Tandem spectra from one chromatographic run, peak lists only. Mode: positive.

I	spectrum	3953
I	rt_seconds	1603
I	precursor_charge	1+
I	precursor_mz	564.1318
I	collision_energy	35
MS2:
picco 452.985: 100

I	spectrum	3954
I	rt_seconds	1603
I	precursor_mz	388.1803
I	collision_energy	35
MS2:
picco 371.169: 16
picco 370.212: 58
picco 358.273: 13
picco 357.353: 7
picco 307.034: 16
picco 280.952: 8
picco 247.106: 52
picco 238.969: 100
picco 229.082: 48
picco 226.153: 22
picco 224.184: 6
picco 208.879: 23
picco 208.088: 15
picco 206.030: 32
picco 196.013: 5
picco 185.053: 6
picco 163.048: 8
picco 147.075: 9

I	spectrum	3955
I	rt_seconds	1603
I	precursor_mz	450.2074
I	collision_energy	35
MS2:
picco 365.145: 100
picco 218.151: 7

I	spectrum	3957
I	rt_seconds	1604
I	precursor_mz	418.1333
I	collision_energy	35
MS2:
picco 400.181: 51
picco 374.166: 100
picco 356.221: 33
picco 338.260: 6
picco 332.109: 27
picco 170.080: 24
picco 152.035: 12

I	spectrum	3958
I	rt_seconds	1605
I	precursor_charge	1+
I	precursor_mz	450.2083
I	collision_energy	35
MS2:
picco 365.217: 100
picco 218.181: 6

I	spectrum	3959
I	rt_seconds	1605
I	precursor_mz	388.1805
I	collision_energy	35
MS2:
picco 371.160: 12
picco 370.046: 30
picco 353.130: 12
picco 352.031: 8
picco 341.394: 8
picco 298.977: 9
picco 294.741: 13
picco 281.163: 18
picco 258.285: 10
picco 247.133: 81
picco 238.995: 100
picco 229.075: 52
picco 226.126: 29
picco 208.248: 39
picco 206.089: 38
picco 190.012: 10
picco 162.800: 8
picco 146.907: 10

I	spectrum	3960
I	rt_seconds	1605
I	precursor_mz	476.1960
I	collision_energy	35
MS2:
picco 458.712: 100
picco 458.092: 17
picco 412.137: 6
picco 411.151: 4
picco 338.720: 77
picco 329.090: 5
picco 325.131: 8
picco 320.670: 55
picco 296.986: 17
picco 296.246: 5
picco 283.174: 6
picco 279.038: 14
picco 261.063: 17
picco 162.931: 7
picco 144.892: 6

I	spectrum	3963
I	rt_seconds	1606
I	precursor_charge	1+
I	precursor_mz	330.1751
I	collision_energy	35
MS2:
picco 321.080: 6
picco 312.874: 100
picco 312.203: 51
picco 294.908: 6
picco 178.080: 6
picco 168.072: 9
picco 165.992: 8
picco 151.028: 26

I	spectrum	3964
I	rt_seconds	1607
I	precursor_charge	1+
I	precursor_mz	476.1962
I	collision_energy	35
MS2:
picco 458.701: 100
picco 458.049: 37
picco 439.127: 6
picco 429.864: 10
picco 347.053: 5
picco 339.001: 87
picco 338.196: 22
picco 329.271: 7
picco 324.992: 8
picco 321.000: 44
picco 320.265: 16
picco 296.674: 24
picco 282.944: 11
picco 282.278: 9
picco 278.937: 15
picco 261.027: 11
picco 163.043: 8
picco 145.055: 6

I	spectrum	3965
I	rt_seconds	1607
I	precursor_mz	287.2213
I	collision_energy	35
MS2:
picco 272.123: 7
picco 270.914: 7
picco 270.195: 20
picco 269.171: 73
picco 245.191: 7
picco 243.026: 7
picco 242.104: 7
picco 227.926: 8
picco 227.127: 20
picco 225.050: 18
picco 223.055: 16
picco 213.250: 7
picco 203.014: 100
picco 202.062: 14
picco 200.979: 19
picco 155.060: 8
picco 149.048: 8
picco 125.053: 20

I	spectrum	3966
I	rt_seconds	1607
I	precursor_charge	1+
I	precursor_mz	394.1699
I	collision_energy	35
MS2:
picco 379.285: 4
picco 378.174: 5
picco 377.244: 100
picco 359.104: 11
picco 349.333: 9
picco 305.224: 7
picco 290.681: 4
picco 275.023: 5
picco 272.068: 5
picco 233.126: 21
picco 216.218: 5
picco 207.213: 4
picco 198.156: 7
picco 166.101: 23

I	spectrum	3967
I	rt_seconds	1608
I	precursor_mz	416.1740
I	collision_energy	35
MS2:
picco 407.285: 7
picco 398.198: 15
picco 338.753: 82
picco 320.855: 43
picco 320.091: 7
picco 302.921: 4
picco 283.019: 6
picco 253.984: 100
picco 166.092: 14
picco 152.003: 11
picco 147.972: 16

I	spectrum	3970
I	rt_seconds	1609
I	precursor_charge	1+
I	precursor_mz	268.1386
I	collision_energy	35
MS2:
picco 250.818: 100
picco 250.073: 45
picco 240.157: 5
picco 222.142: 11
picco 214.885: 6
picco 197.057: 9
picco 180.188: 4
picco 163.049: 4
picco 136.053: 12
picco 88.967: 15

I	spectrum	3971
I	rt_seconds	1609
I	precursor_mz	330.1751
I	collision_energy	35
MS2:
picco 321.140: 17
picco 312.961: 85
picco 312.251: 100
picco 295.118: 16
picco 288.962: 4
picco 271.148: 4
picco 270.308: 4
picco 268.033: 4
picco 253.122: 5
picco 241.150: 9
picco 231.168: 4
picco 187.090: 7
picco 178.071: 11
picco 168.101: 35
picco 166.041: 20
picco 151.115: 29
picco 149.866: 6

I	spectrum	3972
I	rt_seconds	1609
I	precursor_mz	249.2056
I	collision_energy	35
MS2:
picco 239.970: 5
picco 232.107: 5
picco 230.986: 54
picco 221.170: 5
picco 205.170: 6
picco 203.014: 11
picco 193.094: 7
picco 175.065: 11
picco 172.912: 100
picco 116.889: 11
picco 114.918: 37
picco 100.944: 6

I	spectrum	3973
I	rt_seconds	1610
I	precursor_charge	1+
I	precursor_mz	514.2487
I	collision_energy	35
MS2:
picco 497.452: 25
picco 496.391: 96
picco 478.279: 17
picco 477.267: 19
picco 476.369: 19
picco 460.712: 33
picco 424.056: 20
picco 421.056: 16
picco 408.124: 19
picco 384.942: 19
picco 367.148: 27
picco 352.123: 100
picco 347.132: 17
picco 334.043: 25
picco 320.955: 17
picco 314.132: 28
picco 295.099: 20
picco 166.069: 17

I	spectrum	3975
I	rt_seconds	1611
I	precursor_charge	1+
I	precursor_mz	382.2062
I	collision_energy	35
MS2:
picco 365.401: 9
picco 364.231: 50
picco 359.819: 6
picco 347.247: 10
picco 328.403: 14
picco 311.060: 35
picco 292.805: 41
picco 291.807: 6
picco 220.176: 71
picco 214.188: 12
picco 191.128: 8
picco 169.050: 18
picco 167.037: 100
picco 165.993: 10
picco 148.951: 48
picco 132.110: 7
picco 130.923: 7
picco 120.879: 6

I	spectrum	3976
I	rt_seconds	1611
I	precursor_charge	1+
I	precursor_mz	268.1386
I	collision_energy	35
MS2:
picco 261.966: 5
picco 258.825: 8
picco 250.973: 100
picco 250.202: 42
picco 232.755: 54
picco 223.208: 7
picco 222.147: 18
picco 212.152: 6
picco 197.113: 6
picco 170.079: 7
picco 141.857: 5
picco 136.062: 36
picco 88.937: 24

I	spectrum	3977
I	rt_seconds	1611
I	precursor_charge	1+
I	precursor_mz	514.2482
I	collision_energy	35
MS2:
picco 496.753: 31
picco 496.085: 100
picco 471.370: 18
picco 466.355: 13
picco 451.240: 14
picco 428.153: 16
picco 423.881: 33
picco 400.142: 19
picco 389.123: 35
picco 388.135: 19
picco 382.314: 21
picco 372.812: 22
picco 361.291: 28
picco 349.207: 17
picco 346.909: 28
picco 337.681: 20
picco 251.264: 13
picco 232.258: 14

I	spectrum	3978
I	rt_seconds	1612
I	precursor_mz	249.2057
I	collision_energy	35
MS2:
picco 230.939: 36
picco 212.972: 5
picco 203.006: 14
picco 192.992: 5
picco 188.922: 5
picco 175.020: 9
picco 173.010: 100
picco 116.972: 9
picco 100.943: 10

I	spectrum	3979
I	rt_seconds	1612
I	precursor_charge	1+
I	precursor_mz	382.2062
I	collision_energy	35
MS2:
picco 367.033: 5
picco 366.206: 13
picco 365.190: 100
picco 348.361: 10
picco 347.335: 16
picco 338.157: 9
picco 337.184: 5
picco 329.200: 10
picco 323.173: 8
picco 307.664: 7
picco 294.056: 11
picco 263.134: 49
picco 245.020: 9
picco 221.089: 82
picco 217.000: 11
picco 204.090: 34
picco 203.132: 9
picco 167.971: 15

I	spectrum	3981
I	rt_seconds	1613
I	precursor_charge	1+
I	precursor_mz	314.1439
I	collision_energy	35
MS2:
picco 296.797: 100
picco 296.023: 27
picco 134.886: 39

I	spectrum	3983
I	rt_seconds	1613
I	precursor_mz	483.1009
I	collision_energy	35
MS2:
picco 465.141: 8
picco 354.056: 100

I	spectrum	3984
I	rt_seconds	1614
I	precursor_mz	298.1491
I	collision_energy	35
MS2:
picco 289.229: 10
picco 282.245: 5
picco 281.059: 40
picco 280.166: 93
picco 270.173: 10
picco 263.149: 100
picco 254.191: 6
picco 253.217: 4
picco 252.207: 5
picco 244.129: 5
picco 238.079: 9
picco 180.074: 59
picco 166.083: 18
picco 135.958: 29
picco 123.931: 5
picco 118.907: 99
picco 100.949: 21

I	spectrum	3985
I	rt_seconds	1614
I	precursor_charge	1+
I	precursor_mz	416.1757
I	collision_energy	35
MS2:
picco 398.181: 22
picco 338.937: 69
picco 320.767: 39
picco 254.068: 100
picco 166.106: 11
picco 162.797: 7
picco 152.015: 12
picco 148.013: 17

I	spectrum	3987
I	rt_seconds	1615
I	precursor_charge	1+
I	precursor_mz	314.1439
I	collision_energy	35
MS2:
picco 296.763: 100
picco 134.869: 34

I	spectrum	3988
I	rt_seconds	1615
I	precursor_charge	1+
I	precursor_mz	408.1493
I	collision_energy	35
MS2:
picco 211.006: 100

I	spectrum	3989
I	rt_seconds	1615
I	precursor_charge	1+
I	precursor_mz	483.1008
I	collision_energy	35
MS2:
picco 465.167: 7
picco 354.032: 100

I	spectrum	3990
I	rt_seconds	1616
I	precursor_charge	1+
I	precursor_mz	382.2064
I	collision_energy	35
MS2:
picco 366.168: 17
picco 365.170: 73
picco 347.996: 7
picco 347.240: 7
picco 341.747: 6
picco 337.194: 18
picco 329.258: 6
picco 311.871: 6
picco 293.922: 9
picco 263.116: 53
picco 259.929: 10
picco 245.139: 8
picco 221.187: 100
picco 219.998: 7
picco 204.166: 33
picco 203.209: 12
picco 168.055: 11
picco 167.189: 13

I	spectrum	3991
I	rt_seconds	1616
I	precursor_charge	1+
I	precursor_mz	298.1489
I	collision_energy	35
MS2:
picco 289.337: 16
picco 284.169: 5
picco 281.984: 11
picco 280.977: 47
picco 280.093: 82
picco 266.335: 8
picco 263.062: 90
picco 256.225: 5
picco 252.145: 7
picco 220.143: 4
picco 180.080: 61
picco 166.091: 33
picco 135.993: 25
picco 124.019: 6
picco 118.840: 100
picco 101.040: 29

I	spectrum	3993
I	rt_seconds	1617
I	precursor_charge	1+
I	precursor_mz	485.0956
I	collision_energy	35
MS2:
picco 467.258: 7
picco 356.036: 100

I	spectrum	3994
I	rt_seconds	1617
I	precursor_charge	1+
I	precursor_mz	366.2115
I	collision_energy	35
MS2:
picco 357.312: 7
picco 348.079: 100
picco 338.001: 6
picco 331.338: 5
picco 320.388: 9
picco 275.994: 5
picco 260.214: 6
picco 243.209: 7
picco 236.036: 81
picco 222.965: 21
picco 221.977: 5
picco 220.209: 11
picco 218.865: 9
picco 203.999: 73
picco 192.858: 6
picco 186.903: 14
picco 186.105: 19
picco 133.138: 8

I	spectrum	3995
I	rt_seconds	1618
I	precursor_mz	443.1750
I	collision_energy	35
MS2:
picco 424.987: 13
picco 415.366: 6
picco 407.157: 12
picco 402.032: 8
picco 339.057: 69
picco 338.298: 25
picco 320.965: 100
picco 320.131: 27
picco 303.181: 7
picco 282.094: 6
picco 281.221: 15
picco 280.285: 5
picco 266.972: 22
picco 263.233: 9
picco 245.065: 6
picco 162.963: 7
picco 158.983: 8
picco 144.978: 10

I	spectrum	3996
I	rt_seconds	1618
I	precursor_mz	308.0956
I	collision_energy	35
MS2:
picco 290.026: 16
picco 146.004: 100

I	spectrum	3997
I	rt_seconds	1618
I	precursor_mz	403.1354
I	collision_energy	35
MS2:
picco 394.816: 4
picco 393.857: 100
picco 385.380: 25
picco 384.766: 15
picco 367.158: 6
picco 359.163: 5
picco 356.695: 4
picco 290.303: 6
picco 272.270: 5
picco 259.306: 5
picco 241.165: 18

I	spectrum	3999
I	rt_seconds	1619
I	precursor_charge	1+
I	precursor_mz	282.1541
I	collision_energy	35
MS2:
picco 264.874: 5
picco 246.861: 8
picco 228.847: 100
picco 162.816: 7
picco 85.047: 5

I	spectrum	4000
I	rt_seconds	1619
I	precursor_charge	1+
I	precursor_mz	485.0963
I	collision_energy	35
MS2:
picco 467.242: 7
picco 356.031: 100

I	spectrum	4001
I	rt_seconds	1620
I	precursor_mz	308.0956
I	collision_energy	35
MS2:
picco 290.045: 19
picco 145.949: 100

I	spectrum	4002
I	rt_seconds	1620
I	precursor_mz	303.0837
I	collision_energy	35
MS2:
picco 297.312: 6
picco 294.062: 9
picco 289.251: 5
picco 285.930: 6
picco 285.146: 100
picco 279.689: 5
picco 273.987: 6
picco 262.241: 4
picco 256.877: 21
picco 243.162: 7
picco 236.192: 5
picco 212.089: 7
picco 202.085: 5
picco 184.975: 27
picco 177.106: 6
picco 141.007: 45
picco 139.928: 17
picco 123.061: 11

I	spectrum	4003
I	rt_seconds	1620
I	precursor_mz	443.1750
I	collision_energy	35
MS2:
picco 434.739: 6
picco 425.897: 11
picco 425.029: 49
picco 414.420: 8
picco 411.199: 9
picco 405.959: 7
picco 403.748: 13
picco 396.937: 9
picco 368.037: 8
picco 338.889: 100
picco 321.045: 63
picco 320.362: 71
picco 302.250: 15
picco 280.950: 30
picco 262.998: 32
picco 213.120: 25
picco 162.957: 18
picco 127.068: 11

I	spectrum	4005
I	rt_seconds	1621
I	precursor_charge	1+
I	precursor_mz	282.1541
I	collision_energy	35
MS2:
picco 264.963: 5
picco 264.171: 8
picco 229.017: 100
picco 162.916: 6
picco 85.055: 5

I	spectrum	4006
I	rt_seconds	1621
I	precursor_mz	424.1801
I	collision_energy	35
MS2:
picco 415.663: 5
picco 406.995: 10
picco 406.141: 24
picco 389.031: 5
picco 388.012: 5
picco 386.997: 8
picco 322.048: 5
picco 310.236: 12
picco 295.264: 8
picco 276.991: 18
picco 262.114: 50
picco 261.312: 9
picco 230.972: 6
picco 227.068: 100
picco 213.131: 20
picco 210.953: 20
picco 176.888: 5
picco 173.032: 7

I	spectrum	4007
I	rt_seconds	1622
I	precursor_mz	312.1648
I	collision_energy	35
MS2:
picco 303.106: 10
picco 294.910: 7
picco 294.035: 100
picco 266.203: 5

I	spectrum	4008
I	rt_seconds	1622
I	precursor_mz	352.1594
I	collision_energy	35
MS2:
picco 343.388: 18
picco 322.277: 8
picco 318.299: 6
picco 310.673: 6
picco 307.789: 7
picco 306.233: 14
picco 270.892: 6
picco 250.079: 15
picco 237.229: 7
picco 230.111: 6
picco 219.919: 6
picco 205.957: 7
picco 205.109: 12
picco 189.989: 100
picco 187.005: 5
picco 146.951: 17
picco 145.142: 7
picco 129.895: 6

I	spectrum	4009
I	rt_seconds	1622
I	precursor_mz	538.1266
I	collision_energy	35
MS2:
picco 520.141: 13
picco 409.008: 75
picco 334.016: 100
picco 317.040: 5
picco 306.116: 10
picco 231.109: 7

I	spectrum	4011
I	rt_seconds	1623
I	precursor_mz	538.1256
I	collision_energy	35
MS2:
picco 520.133: 12
picco 409.128: 74
picco 334.060: 100
picco 317.196: 4
picco 306.090: 11
picco 231.091: 7

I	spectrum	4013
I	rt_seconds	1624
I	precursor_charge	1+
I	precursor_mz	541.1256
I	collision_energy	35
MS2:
picco 523.159: 6
picco 522.121: 10
picco 412.036: 25
picco 411.073: 85
picco 337.022: 25
picco 336.052: 100
picco 319.042: 4
picco 308.046: 10

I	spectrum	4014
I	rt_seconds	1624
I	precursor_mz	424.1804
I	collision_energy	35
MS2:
picco 407.260: 22
picco 406.185: 25
picco 388.965: 4
picco 388.087: 4
picco 370.369: 6
picco 359.808: 5
picco 358.870: 5
picco 310.272: 16
picco 309.340: 9
picco 295.111: 10
picco 277.154: 11
picco 261.934: 67
picco 226.961: 100
picco 213.163: 35
picco 210.993: 24
picco 208.981: 8
picco 173.027: 6

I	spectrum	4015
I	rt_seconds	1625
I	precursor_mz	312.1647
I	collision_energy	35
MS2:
picco 294.055: 100
picco 276.792: 8
picco 266.232: 6

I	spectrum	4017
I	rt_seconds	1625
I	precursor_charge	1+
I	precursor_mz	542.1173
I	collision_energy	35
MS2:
picco 524.155: 11
picco 413.035: 81
picco 412.091: 15
picco 411.071: 5
picco 337.995: 100
picco 337.284: 22
picco 336.073: 10
picco 321.107: 6
picco 310.158: 11
picco 233.069: 6

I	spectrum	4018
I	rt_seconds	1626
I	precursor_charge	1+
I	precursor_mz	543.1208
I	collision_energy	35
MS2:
picco 524.146: 11
picco 414.112: 9
picco 413.019: 86
picco 339.038: 10
picco 338.032: 100
picco 310.007: 8
picco 233.010: 5

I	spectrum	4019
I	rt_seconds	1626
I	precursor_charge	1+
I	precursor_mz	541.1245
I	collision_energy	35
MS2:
picco 523.186: 13
picco 522.283: 8
picco 412.052: 70
picco 410.997: 74
picco 337.064: 82
picco 335.990: 100
picco 319.044: 4
picco 309.098: 7
picco 308.004: 10

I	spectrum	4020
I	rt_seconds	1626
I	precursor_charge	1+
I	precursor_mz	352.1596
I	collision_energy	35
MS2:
picco 343.247: 13
picco 334.168: 49
picco 325.377: 7
picco 316.148: 25
picco 306.184: 16
picco 294.152: 5
picco 292.995: 13
picco 276.725: 5
picco 274.199: 6
picco 270.297: 7
picco 262.218: 11
picco 249.972: 11
picco 220.084: 8
picco 190.006: 100
picco 172.942: 11
picco 148.056: 10
picco 144.082: 9
picco 124.997: 10

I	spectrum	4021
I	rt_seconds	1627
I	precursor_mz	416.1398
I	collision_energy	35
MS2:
picco 406.413: 8
picco 398.147: 22
picco 397.408: 5
picco 370.250: 5
picco 353.116: 4
picco 352.331: 6
picco 338.918: 75
picco 338.246: 9
picco 335.168: 8
picco 321.033: 40
picco 320.318: 13
picco 317.073: 7
picco 302.993: 4
picco 254.118: 18
picco 151.932: 100
picco 134.965: 6

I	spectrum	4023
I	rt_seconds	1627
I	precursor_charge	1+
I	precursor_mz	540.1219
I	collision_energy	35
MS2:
picco 522.106: 12
picco 410.955: 72
picco 335.957: 100
picco 319.062: 5
picco 308.023: 10

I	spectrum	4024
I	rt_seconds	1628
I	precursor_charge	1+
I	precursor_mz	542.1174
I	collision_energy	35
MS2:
picco 524.201: 12
picco 413.072: 73
picco 412.057: 15
picco 411.084: 6
picco 338.066: 100
picco 337.220: 18
picco 336.085: 9
picco 321.176: 5
picco 310.056: 11
picco 233.080: 7

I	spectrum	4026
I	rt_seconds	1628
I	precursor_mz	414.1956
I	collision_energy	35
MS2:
picco 397.033: 16
picco 396.100: 89
picco 395.413: 15
picco 385.409: 10
picco 373.076: 12
picco 369.921: 9
picco 368.211: 75
picco 355.088: 10
picco 354.139: 18
picco 338.872: 12
picco 312.052: 9
picco 301.226: 15
picco 296.896: 9
picco 252.143: 100
picco 234.182: 23
picco 217.091: 38
picco 199.076: 31
picco 135.885: 13

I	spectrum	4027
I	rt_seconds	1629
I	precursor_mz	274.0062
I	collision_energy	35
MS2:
picco 265.172: 42
picco 259.026: 8
picco 256.171: 100
picco 255.306: 30
picco 246.130: 13
picco 238.070: 25
picco 232.925: 12
picco 232.114: 33
picco 231.022: 16
picco 230.137: 23
picco 228.193: 21
picco 220.138: 7
picco 219.259: 12
picco 213.808: 24
picco 193.181: 10
picco 188.017: 18
picco 148.824: 21
picco 142.035: 16

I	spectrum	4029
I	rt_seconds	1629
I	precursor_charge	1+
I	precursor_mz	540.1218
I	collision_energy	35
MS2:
picco 522.126: 11
picco 411.028: 73
picco 335.963: 100
picco 319.115: 4
picco 308.040: 10

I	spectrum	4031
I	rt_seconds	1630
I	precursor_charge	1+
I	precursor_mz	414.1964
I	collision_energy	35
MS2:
picco 405.883: 7
picco 397.127: 15
picco 396.186: 100
picco 385.892: 19
picco 381.074: 6
picco 378.210: 11
picco 367.971: 33
picco 360.304: 9
picco 338.136: 9
picco 285.103: 9
picco 281.960: 8
picco 258.729: 11
picco 252.023: 74
picco 247.067: 10
picco 234.120: 10
picco 217.041: 39
picco 199.045: 43
picco 147.955: 6

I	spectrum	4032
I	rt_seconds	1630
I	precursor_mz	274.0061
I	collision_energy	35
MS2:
picco 265.080: 29
picco 264.275: 8
picco 256.127: 100
picco 255.072: 55
picco 246.002: 15
picco 238.097: 37
picco 233.087: 8
picco 232.110: 30
picco 230.079: 39
picco 228.164: 29
picco 226.961: 10
picco 215.170: 7
picco 201.132: 9
picco 187.845: 11
picco 169.952: 15
picco 163.089: 9
picco 157.075: 7
picco 151.853: 9

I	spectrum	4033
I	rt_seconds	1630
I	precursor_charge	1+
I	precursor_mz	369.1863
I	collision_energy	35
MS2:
picco 360.197: 7
picco 353.816: 20
picco 352.346: 19
picco 351.172: 89
picco 327.109: 100
picco 325.250: 6
picco 323.096: 22
picco 283.312: 9
picco 279.893: 9
picco 275.089: 6
picco 266.879: 11
picco 237.197: 9
picco 224.129: 37
picco 208.130: 8
picco 206.923: 30
picco 203.162: 6
picco 189.153: 71
picco 179.104: 13

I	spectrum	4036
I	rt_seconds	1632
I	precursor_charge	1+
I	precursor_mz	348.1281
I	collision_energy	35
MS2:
picco 330.961: 4
picco 330.284: 10
picco 185.957: 8
picco 179.957: 8
picco 169.010: 100
picco 151.030: 25
picco 122.940: 13

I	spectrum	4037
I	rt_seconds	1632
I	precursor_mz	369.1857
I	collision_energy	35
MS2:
picco 351.218: 94
picco 341.368: 34
picco 328.176: 30
picco 327.102: 16
picco 325.004: 28
picco 324.286: 21
picco 323.359: 20
picco 306.283: 39
picco 287.719: 17
picco 261.093: 35
picco 260.155: 18
picco 249.005: 20
picco 207.095: 28
picco 206.031: 21
picco 189.156: 100
picco 188.057: 31
picco 160.907: 22
picco 121.939: 20

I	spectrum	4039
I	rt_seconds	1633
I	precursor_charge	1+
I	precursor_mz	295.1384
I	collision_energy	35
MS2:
picco 285.802: 33
picco 279.835: 12
picco 278.122: 14
picco 277.163: 100
picco 267.230: 12
picco 263.259: 13
picco 259.277: 33
picco 253.101: 22
picco 249.946: 44
picco 248.991: 47
picco 241.087: 12
picco 237.182: 12
picco 202.086: 21
picco 195.195: 11
picco 166.138: 65
picco 132.893: 14
picco 130.150: 24
picco 114.949: 10

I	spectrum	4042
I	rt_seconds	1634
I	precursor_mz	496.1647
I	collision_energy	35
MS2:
picco 478.428: 9
picco 442.850: 16
picco 407.195: 7
picco 383.066: 9
picco 356.108: 55
picco 338.740: 56
picco 320.839: 100
picco 319.993: 47
picco 310.130: 9
picco 302.827: 57
picco 285.046: 7
picco 281.243: 6
picco 267.090: 92
picco 249.086: 16
picco 230.970: 6
picco 206.891: 17
picco 162.914: 25
picco 145.034: 13

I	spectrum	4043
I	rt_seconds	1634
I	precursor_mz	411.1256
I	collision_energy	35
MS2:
picco 393.146: 100

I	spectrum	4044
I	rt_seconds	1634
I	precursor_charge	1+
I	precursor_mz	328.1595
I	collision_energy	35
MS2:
picco 311.075: 46
picco 310.346: 87
picco 309.723: 21
picco 292.761: 29
picco 291.864: 14
picco 284.997: 5
picco 284.175: 8
picco 283.255: 15
picco 282.117: 12
picco 274.963: 5
picco 269.126: 6
picco 251.007: 6
picco 239.147: 16
picco 231.202: 5
picco 216.071: 8
picco 165.994: 23
picco 149.011: 100
picco 120.977: 40

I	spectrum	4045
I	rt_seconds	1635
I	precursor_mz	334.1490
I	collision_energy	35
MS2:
picco 325.915: 5
picco 317.111: 24
picco 316.137: 57
picco 297.983: 10
picco 290.175: 17
picco 280.935: 100
picco 272.007: 5
picco 245.038: 6
picco 211.102: 11
picco 201.161: 5
picco 172.094: 76
picco 155.049: 13
picco 154.177: 10
picco 137.044: 93

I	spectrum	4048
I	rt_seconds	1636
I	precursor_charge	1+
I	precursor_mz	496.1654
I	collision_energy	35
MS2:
picco 478.047: 14
picco 442.835: 10
picco 424.865: 11
picco 383.070: 10
picco 356.059: 39
picco 338.787: 52
picco 320.861: 100
picco 320.072: 17
picco 302.789: 46
picco 266.985: 69
picco 260.979: 6
picco 249.105: 9
picco 231.049: 8
picco 206.999: 16
picco 162.959: 24
picco 159.067: 5
picco 144.844: 10
picco 140.934: 5

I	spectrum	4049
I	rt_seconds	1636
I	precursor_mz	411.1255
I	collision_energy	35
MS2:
picco 393.182: 100

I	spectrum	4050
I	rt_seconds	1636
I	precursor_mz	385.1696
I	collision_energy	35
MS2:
picco 375.921: 10
picco 368.295: 9
picco 367.114: 100
picco 350.229: 9
picco 349.220: 6
picco 339.018: 8
picco 322.025: 6
picco 321.090: 7
picco 307.747: 5
picco 307.145: 5
picco 295.284: 6
picco 270.168: 5
picco 262.096: 4
picco 253.130: 15

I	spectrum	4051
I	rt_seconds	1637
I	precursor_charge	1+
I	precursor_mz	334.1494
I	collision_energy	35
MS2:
picco 325.749: 7
picco 324.858: 14
picco 317.121: 17
picco 316.025: 41
picco 299.018: 8
picco 297.916: 7
picco 290.131: 13
picco 289.275: 4
picco 287.987: 4
picco 280.939: 100
picco 275.798: 5
picco 217.100: 5
picco 211.125: 14
picco 172.086: 93
picco 155.049: 6
picco 137.031: 73

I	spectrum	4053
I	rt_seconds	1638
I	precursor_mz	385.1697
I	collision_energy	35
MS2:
picco 368.300: 17
picco 367.321: 100
picco 349.259: 19
picco 339.036: 16
picco 332.237: 7
picco 327.239: 9
picco 313.071: 9
picco 298.183: 6
picco 269.126: 7
picco 262.083: 10
picco 259.023: 16
picco 254.133: 12
picco 243.198: 19
picco 229.275: 6
picco 223.160: 11
picco 217.061: 10
picco 191.220: 10
picco 148.975: 8

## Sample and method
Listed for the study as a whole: Petroselinum crispum, blank sample
MS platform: LTQ-FT (Thermo Fisher Scientific)
Sample: tissue: shoot; organism: Petroselinum crispum; cultivar: Paramount
Data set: LC-MS analysis of parsley
